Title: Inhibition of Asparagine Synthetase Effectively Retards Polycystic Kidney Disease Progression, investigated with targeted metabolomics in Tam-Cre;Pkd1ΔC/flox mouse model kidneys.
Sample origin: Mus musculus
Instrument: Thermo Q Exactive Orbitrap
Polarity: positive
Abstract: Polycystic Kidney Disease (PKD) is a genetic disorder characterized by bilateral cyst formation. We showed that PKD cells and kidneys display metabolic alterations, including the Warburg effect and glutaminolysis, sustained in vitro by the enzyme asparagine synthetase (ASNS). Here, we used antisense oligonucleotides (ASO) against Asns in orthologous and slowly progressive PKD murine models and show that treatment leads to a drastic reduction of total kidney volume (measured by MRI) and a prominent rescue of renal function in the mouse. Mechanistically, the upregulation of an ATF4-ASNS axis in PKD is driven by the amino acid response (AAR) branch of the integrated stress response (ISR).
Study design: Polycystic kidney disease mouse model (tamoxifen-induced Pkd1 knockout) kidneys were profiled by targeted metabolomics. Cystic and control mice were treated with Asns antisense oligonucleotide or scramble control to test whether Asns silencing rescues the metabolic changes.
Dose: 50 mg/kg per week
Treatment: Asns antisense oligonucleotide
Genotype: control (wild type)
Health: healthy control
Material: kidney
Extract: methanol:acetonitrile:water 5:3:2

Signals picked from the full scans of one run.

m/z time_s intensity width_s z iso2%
799.559 187 5.5e4 2 2 -
577.072 187 7.2e4 2 3 -
101.071 187 9.2e5 3 - -
777.544 187 6.3e4 2 2 -
524.373 188 6.0e4 3 3 -
450.379 188 8.3e4 2 - -
455.334 188 7.9e4 2 - -
522.436 188 2.0e5 2 1 -
755.531 188 9.7e4 2 2 -
97.076 188 1.2e6 3 - -
562.397 188 7.3e4 2 3 -
108.056 189 1.4e5 3 - -
147.067 189 1.3e5 1 - -
135.067 189 8.4e4 7 - -
548.056 189 7.7e4 1 - -
110.020 189 1.7e6 6 - -
733.519 189 1.3e5 2 2 -
712.007 190 9.8e4 2 - -
713.983 190 6.1e4 3 2 -
87.092 190 1.4e6 10 - -
97.076 190 1.0e6 3 - -
126.103 190 8.7e5 6 - -
711.505 191 1.4e5 2 - -
568.340 191 3.6e5 7 - -
689.492 191 1.7e5 2 2 -
471.366 191 1.2e5 3 - -
691.969 191 9.3e4 2 2 -
747.028 191 8.0e4 2 - -
466.410 191 7.7e4 4 - -
388.394 191 6.2e4 11 - -
123.079 192 1.2e6 3 - -
125.090 192 3.4e5 24 - -
667.479 192 1.6e5 2 2 -
569.343 192 9.5e4 9 - -
669.957 192 8.8e4 2 2 -
590.322 192 7.9e4 6 - -
746.527 192 6.9e4 2 - -
686.541 192 6.6e4 2 1 -
724.511 192 5.3e4 2 2 -
645.466 193 1.7e5 2 2 -
647.944 193 7.6e4 2 2 -
642.515 193 6.4e4 2 1 -
702.500 194 7.3e4 2 2 -
623.453 194 2.1e5 2 2 -
625.930 194 8.7e4 2 - -
610.184 194 6.5e5 12 1 -
680.988 194 6.8e4 2 - -
601.440 195 1.5e5 2 1 -
598.489 195 1.1e5 2 1 -
613.182 195 8.6e4 12 1 -
603.917 195 7.0e4 2 2 -
97.076 195 1.4e6 1 1 -
163.098 195 1.2e6 8 - -
161.082 195 4.2e5 2 - -
176.106 195 3.3e5 7 - -
628.195 195 2.2e5 2 1 42
160.074 195 1.9e5 2 - -
148.087 195 1.8e5 3 - -
197.103 195 1.3e5 1 - -
601.941 195 1.2e5 2 2 -
162.090 195 1.1e5 4 - -
178.134 195 8.9e4 2 - -
554.463 195 8.5e4 3 - -
658.474 195 7.9e4 2 2 -
225.098 195 6.8e4 6 - -
633.150 195 6.4e4 2 1 -
87.092 196 1.5e6 2 - -
128.118 196 1.5e6 2 1 -
110.071 196 1.3e6 6 1 -
126.103 196 1.0e6 2 1 -
111.092 196 9.7e5 2 - -
112.087 196 6.7e5 3 1 -
95.061 196 6.5e5 2 - -
122.071 196 6.3e5 2 - -
153.113 196 6.3e5 9 - -
136.087 196 4.7e5 1 - -
96.068 196 3.9e5 2 - -
138.103 196 3.7e5 2 1 -
149.082 196 3.6e5 5 1 -
131.082 196 3.0e5 6 - -
579.427 196 1.9e5 2 2 -
135.079 196 1.9e5 2 - -
121.064 196 1.8e5 2 - -
138.066 196 1.6e5 3 - -
120.056 196 1.4e5 2 - -
152.082 196 1.3e5 3 - -
101.071 196 9.9e5 11 - -
139.098 196 8.3e4 4 - -
581.904 196 7.5e4 3 2 -
510.436 197 1.1e5 2 1 -
87.092 197 1.1e6 1 - -
559.891 197 1.1e5 2 2 -
134.071 197 9.8e4 3 - -
229.120 197 7.3e4 1 - -
110.020 197 1.5e6 8 - -
344.262 197 5.8e5 2 1 5
557.413 197 1.7e5 2 2 -
471.366 197 6.7e4 2 - -
612.181 198 2.1e5 13 - -
466.410 198 9.0e4 2 - -
614.448 198 6.0e4 2 2 -
177.113 198 2.6e5 4 - -
427.339 198 2.5e5 4 1 -
175.098 198 2.4e5 3 - -
114.103 198 1.5e5 1 - -
188.093 198 1.4e5 2 - -
173.082 198 7.5e4 1 - -
537.878 198 6.6e4 2 2 -
216.124 198 6.2e4 3 - -
214.109 198 6.0e4 3 - -
174.077 198 5.7e4 3 - -
218.104 198 5.5e4 11 - -
111.092 198 7.4e5 3 - -
70.065 198 3.4e5 1 - -
535.400 198 1.9e5 2 2 -
422.384 198 1.8e5 3 1 -
125.107 198 1.8e5 5 - -
196.156 198 1.0e5 2 - -
142.134 198 8.9e4 2 - -
405.358 198 6.8e4 4 - -
82.048 199 2.1e5 30 - -
111.020 200 4.1e5 4 - -
515.865 200 8.4e4 2 2 -
97.076 200 1.0e6 3 - -
122.071 200 5.5e5 3 - -
513.387 200 1.3e5 2 2 -
144.982 201 8.0e5 5 - -
493.852 201 7.5e4 2 2 -
491.374 201 1.2e5 2 2 -
370.277 201 6.4e4 3 - -
606.468 201 6.0e4 11 2 -
123.079 202 1.1e6 4 - -
128.118 203 1.7e6 2 - -
97.076 203 1.1e6 1 - -
70.065 203 5.1e5 1 - -
99.092 203 5.0e5 2 - -
113.107 203 4.5e5 2 - -
140.118 203 3.1e5 2 - -
125.107 203 2.6e5 2 - -
109.076 203 2.2e5 2 - -
119.082 203 9.3e4 1 - -
110.020 203 1.2e6 5 - -
144.982 203 7.2e5 5 - -
175.098 204 1.5e5 3 - -
540.159 204 1.4e5 8 - -
558.095 204 8.7e4 6 - -
524.452 204 7.1e4 2 - -
101.071 204 7.7e5 2 - -
100.087 204 6.0e4 6 - -
596.356 204 5.5e4 4 - -
243.135 204 5.3e4 9 - -
128.118 204 1.5e6 1 - -
111.092 204 1.1e6 2 1 4
112.087 204 8.4e5 2 1 -
70.065 204 5.7e5 1 - -
113.107 204 4.8e5 1 - -
151.098 204 4.2e5 4 1 -
138.103 204 3.6e5 5 - -
107.061 204 3.4e5 4 - -
167.129 204 3.4e5 4 - -
166.097 204 3.3e5 5 - -
155.129 204 3.2e5 7 - -
140.118 204 2.8e5 1 - -
125.107 204 2.7e5 1 - -
72.081 204 2.4e5 5 - -
101.108 204 2.2e5 2 - -
169.145 204 2.1e5 4 - -
152.118 204 2.0e5 2 - -
114.103 204 1.9e5 2 - -
519.139 204 1.6e5 8 - -
150.103 204 1.5e5 4 - -
154.134 204 1.5e5 2 - -
72.044 204 1.4e5 4 - -
142.134 204 1.4e5 1 - -
181.145 204 1.3e5 4 - -
166.134 204 1.3e5 2 - -
139.123 204 1.3e5 1 - -
86.097 204 1.0e5 6 - -
139.098 204 8.1e4 5 - -
193.145 204 7.8e4 3 - -
127.123 204 6.5e4 9 - -
220.156 204 5.9e4 6 - -
183.160 204 5.9e4 6 - -
156.149 204 5.5e4 4 - -
541.121 204 2.9e5 8 - -
208.156 204 8.7e4 6 - -
539.162 205 5.8e5 8 - -
557.095 205 1.8e5 8 - -
543.117 205 7.8e4 8 - -
559.092 205 6.6e4 6 - -
104.107 205 1.1e5 1 - -
564.197 205 8.9e4 7 1 30
123.079 205 9.8e5 3 - -
100.063 205 2.5e5 2 - -
175.098 205 1.6e5 2 - -
97.076 206 1.3e6 3 - -
140.082 206 1.2e6 5 - -
101.071 206 9.9e5 4 - -
122.071 206 5.9e5 5 - -
131.082 206 2.9e5 5 - -
